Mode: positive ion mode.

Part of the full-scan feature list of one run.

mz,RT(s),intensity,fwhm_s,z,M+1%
125.984,480,3.3e4,1,-,-
520.377,481,3.8e4,4,1,27
703.573,481,2.3e5,46,-,-
760.582,481,2.1e5,48,1,34
406.328,481,2.0e5,5,1,19
675.542,481,1.2e5,13,1,35
758.567,481,1.1e5,48,1,35
338.342,481,1.0e5,5,1,18
786.597,481,7.1e4,50,1,35
540.531,481,3.3e4,3,1,32
784.577,484,5.9e4,44,1,26
697.524,485,1.5e5,12,1,31
537.338,485,3.5e4,55,-,-
581.364,485,2.8e4,50,-,-
197.173,487,2.6e4,99,-,-
810.596,488,5.2e4,37,1,33
723.538,488,4.8e4,10,1,45
782.565,488,3.9e5,12,1,32
725.555,488,3.1e5,22,1,35
780.551,488,1.8e5,12,1,36
808.581,488,1.3e5,9,1,34
806.565,488,7.3e4,14,1,37
493.315,488,4.7e4,70,1,22
449.286,488,4.3e4,87,1,23
804.549,488,4.1e4,8,1,35
754.536,488,3.4e4,9,1,34
832.578,488,3.3e4,14,1,38
198.185,490,7.9e4,110,-,-
701.558,490,2.6e4,15,-,-
196.171,490,2.4e5,60,-,-
310.310,493,3.0e4,12,1,21
284.295,493,3.9e4,4,1,20
473.300,493,3.8e4,3,1,22
708.506,504,4.2e4,15,-,-
663.454,505,3.8e4,14,-,-
644.507,510,2.6e4,4,1,37
209.200,510,2.4e4,2,-,-
605.438,511,3.7e4,3,1,31
600.482,511,2.5e4,4,1,33
561.412,511,4.6e4,3,1,27
517.386,511,3.4e4,4,1,28
413.266,515,7.2e5,3,1,18
391.283,515,7.4e4,3,1,22
413.474,515,3.1e4,3,1,8
234.040,520,2.4e4,150,-,-
338.342,525,3.0e5,3,1,18
144.982,527,3.5e4,153,-,-
284.293,540,2.4e4,2,-,-
279.094,570,5.3e4,1,1,12
209.200,570,2.5e4,2,-,-
553.387,573,2.7e5,4,1,26
531.406,573,1.5e5,4,1,30
125.086,601,2.8e4,164,-,-
429.372,612,3.7e4,5,-,-
369.351,630,1.2e5,1,1,32
279.093,630,4.7e4,1,1,16
102.127,633,3.2e4,6,1,7
144.984,635,2.1e6,2,-,-
103.956,635,1.3e6,2,1,1
146.982,635,8.9e5,2,1,3
449.285,635,8.2e4,3,1,24
145.984,635,6.9e4,2,-,-
413.264,635,6.7e4,2,1,23
405.261,635,6.3e4,3,1,20
106.059,635,2.9e4,2,-,-
361.234,635,2.7e4,3,1,20
124.088,635,4.4e5,6,-,-
493.312,635,1.0e5,3,1,23
537.337,635,1.0e5,3,1,23
581.363,635,7.9e4,2,1,28
625.389,635,5.4e4,2,1,26
165.112,635,4.0e4,2,-,-
158.963,635,3.9e4,3,-,-
118.122,635,3.3e4,5,-,-
125.086,635,3.2e4,6,-,-
669.413,635,2.8e4,2,1,36
226.952,635,5.2e4,2,-,-
261.130,635,4.3e4,3,-,-
725.554,636,8.7e5,1,1,34
850.551,636,4.4e5,1,1,35
876.563,636,1.7e5,1,1,24
848.536,636,1.6e5,2,1,34
798.538,636,1.3e5,1,-,-
828.543,636,1.0e5,2,1,39
824.544,636,7.9e4,2,-,-
349.181,636,7.1e4,2,-,-
230.141,636,5.9e4,3,-,-
878.577,636,5.0e4,1,1,28
874.546,636,4.6e4,2,-,-
305.157,636,4.0e4,2,-,-
822.529,636,3.5e4,2,1,38
741.529,636,3.2e4,1,-,-
896.533,636,2.8e4,2,-,-
782.565,636,3.7e6,2,1,32
780.551,636,1.4e6,2,1,36
808.577,636,1.2e6,2,1,36
806.564,636,5.8e5,2,1,35
832.575,636,2.2e5,2,1,41
756.544,636,1.8e5,2,1,34
804.549,636,1.7e5,2,1,35
766.568,636,1.2e5,2,-,-
754.535,636,1.1e5,2,1,33
782.846,636,1.1e5,2,-,-
816.582,636,6.8e4,2,1,26
790.561,636,6.1e4,2,1,72
830.559,636,5.8e4,2,-,-
802.521,636,3.8e4,2,1,41
818.593,636,3.4e4,2,1,23
835.599,636,3.0e4,2,-,-
494.811,636,2.9e4,2,-,-
817.581,636,2.8e4,3,-,-
760.580,636,4.4e6,2,1,35
758.567,636,1.9e6,2,1,35
786.599,636,1.7e6,2,1,34
703.572,636,1.1e6,2,1,34
810.594,636,6.3e5,2,1,32
214.918,636,3.8e5,2,-,-
732.549,636,1.6e5,2,1,33
744.583,636,1.5e5,2,1,37
760.863,636,1.4e5,2,-,-
768.574,636,1.3e5,2,1,24
255.942,636,1.2e5,2,-,-
746.594,636,1.1e5,2,1,33
792.569,636,8.6e4,2,-,-
844.530,636,6.8e4,2,1,30
391.775,636,6.5e4,2,-,-
778.545,636,6.4e4,2,2,48
344.873,636,6.3e4,1,-,-
239.966,636,5.6e4,2,1,20
796.603,636,5.1e4,1,-,-
795.601,636,4.9e4,1,-,-
758.844,636,4.9e4,2,-,-
772.614,636,4.8e4,2,1,36
198.938,636,4.5e4,2,-,-
689.555,636,4.4e4,2,1,40
232.927,636,4.2e4,2,-,-
764.547,636,4.0e4,2,1,53
750.538,636,3.9e4,2,-,-
474.831,636,3.9e4,1,-,-
751.539,636,3.7e4,2,-,-
780.054,636,3.4e4,2,-,-
870.537,636,3.2e4,2,-,-
362.249,636,3.1e4,2,-,-
771.613,636,3.0e4,2,-,-
836.608,636,2.7e4,2,1,37
792.055,636,2.7e4,2,-,-
763.608,636,2.5e4,2,-,-
842.519,636,2.4e4,2,1,60
399.770,636,4.3e5,2,2,41
371.264,636,3.7e5,2,2,39
478.328,636,3.1e5,2,1,21
734.566,636,2.3e5,2,1,29
398.762,636,2.2e5,2,2,39
412.778,636,1.8e5,2,2,44
789.621,636,1.2e5,2,-,-
504.342,636,1.1e5,2,1,29
411.766,636,9.1e4,2,2,48
506.356,636,7.1e4,2,1,26
184.072,636,6.6e4,2,-,-
413.788,636,6.1e4,2,-,-
464.746,636,5.2e4,2,2,48
319.192,636,5.2e4,2,1,22
321.209,636,4.7e4,2,-,-
752.539,636,4.4e4,2,1,44
718.576,636,3.8e4,2,-,-
502.326,636,3.8e4,2,1,26
392.282,636,3.7e4,2,-,-
343.285,636,3.7e4,2,-,-
386.760,636,3.3e4,2,2,37
410.762,636,3.3e4,2,-,-
380.267,636,3.1e4,2,2,42
404.787,636,3.1e4,2,-,-
416.779,636,3.0e4,1,2,47
463.744,636,2.8e4,2,-,-
385.753,636,2.7e4,2,2,47
273.914,636,2.6e4,2,-,-
414.284,636,2.6e4,2,-,-
364.256,636,2.5e4,3,2,41
477.757,636,2.5e4,2,-,-
139.988,637,2.9e5,2,1,5
98.961,637,5.8e4,3,-,-
271.916,637,4.2e4,1,-,-
230.889,637,4.1e4,11,-,-
247.891,637,3.5e4,2,-,-
137.987,637,8.4e4,6,1,15
96.961,638,5.8e4,8,-,-
90.507,638,3.3e4,5,-,-
369.349,638,2.8e4,4,1,28
124.086,638,7.7e4,5,-,-
230.138,638,4.6e4,3,-,-
241.884,638,3.0e4,3,-,-
172.956,638,4.8e4,3,-,-
131.929,638,3.2e4,3,-,-
225.911,638,3.0e4,3,1,19
174.954,638,2.8e4,3,-,-
142.976,639,5.7e4,8,-,-
81.521,639,3.4e4,8,-,-
169.977,639,3.4e4,26,-,-
89.507,639,4.1e4,21,-,-
128.951,640,2.5e5,37,1,3
271.916,640,2.6e4,21,-,-
158.961,641,9.8e4,14,-,-
125.986,641,2.9e5,19,-,-
112.956,642,3.0e4,14,-,-
130.967,642,3.7e5,13,-,-
219.899,642,3.6e4,3,-,-
260.925,642,2.6e4,4,-,-
97.992,642,8.2e4,14,-,-
167.012,642,2.4e4,19,-,-
208.943,644,3.6e4,15,1,11
154.990,655,8.1e4,30,-,-
113.964,657,4.4e5,37,1,3
214.917,660,1.2e6,1,-,-
84.959,660,9.5e5,1,-,-
232.927,660,1.1e5,2,-,-
298.041,660,9.1e4,1,-,-
279.093,660,6.2e4,1,1,17
241.978,660,4.1e4,1,-,-
316.053,660,3.2e4,1,-,-
88.951,660,2.8e4,2,-,-
141.960,660,3.6e5,38,-,-
182.985,660,5.3e4,26,-,-
236.073,666,2.4e4,3,-,-
236.073,676,3.4e4,8,-,-
236.070,682,3.6e4,9,-,-
236.073,685,3.7e4,7,-,-
214.917,690,1.2e6,1,-,-
84.959,690,1.1e6,1,-,-
344.876,690,2.1e5,2,-,-
298.042,690,1.2e5,1,-,-
232.928,690,1.1e5,2,-,-
279.094,690,7.3e4,1,-,-
316.053,690,4.6e4,1,-,-
241.979,690,4.1e4,3,-,-
88.951,690,2.9e4,2,-,-
236.073,690,4.3e4,7,-,-
236.070,694,3.8e4,3,-,-
236.073,697,4.2e4,19,-,-
